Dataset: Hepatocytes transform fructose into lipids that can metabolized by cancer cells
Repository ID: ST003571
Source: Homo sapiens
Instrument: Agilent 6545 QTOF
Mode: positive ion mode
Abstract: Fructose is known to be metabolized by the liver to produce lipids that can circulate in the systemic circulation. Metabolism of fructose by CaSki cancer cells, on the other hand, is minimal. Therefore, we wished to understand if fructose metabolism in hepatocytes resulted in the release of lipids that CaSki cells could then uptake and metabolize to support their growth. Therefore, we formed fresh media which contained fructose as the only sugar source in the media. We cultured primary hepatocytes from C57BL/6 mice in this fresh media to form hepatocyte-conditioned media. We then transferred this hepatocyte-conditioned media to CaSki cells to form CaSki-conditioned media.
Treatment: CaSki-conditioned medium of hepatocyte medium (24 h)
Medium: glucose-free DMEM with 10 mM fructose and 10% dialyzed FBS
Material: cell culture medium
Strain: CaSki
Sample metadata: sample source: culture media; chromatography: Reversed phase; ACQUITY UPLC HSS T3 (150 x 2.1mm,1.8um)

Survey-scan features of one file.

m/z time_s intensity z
980.6 1321 3.0e2 -
700.4 1321 2.9e2 -
283.3 1322 7.1e2 -
440.4 1322 2.9e2 -
159.0 1322 2.6e2 -
663.5 1324 3.3e2 -
678.5 1325 2.6e2 -
748.5 1325 3.8e2 -
634.5 1325 3.7e2 -
383.3 1326 3.7e2 -
284.3 1326 2.9e2 -
792.6 1326 2.7e2 -
672.4 1327 3.1e2 -
257.1 1327 2.4e2 -
864.5 1330 2.8e2 -
724.7 1331 7.4e2 -
738.7 1331 4.5e2 -
369.3 1331 4.9e2 -
659.5 1332 5.0e2 1
663.5 1332 3.0e2 -
369.4 1335 3.7e2 -
284.3 1336 2.9e2 -
773.6 1337 4.9e2 -
216.9 1343 5.2e2 -
952.6 1343 2.5e2 -
936.6 1345 3.2e2 -
744.5 1345 3.1e2 -
284.3 1346 3.5e2 -
908.6 1347 3.3e2 -
722.5 1347 2.8e2 -
757.6 1349 6.0e2 -
501.4 1350 3.6e2 -
663.6 1351 4.1e2 -
984.3 1351 2.8e2 -
982.3 1352 6.9e2 -
369.4 1352 4.8e2 -
792.6 1353 3.8e2 -
908.6 1356 2.6e2 -
864.5 1357 3.2e2 -
216.9 1358 3.2e2 -
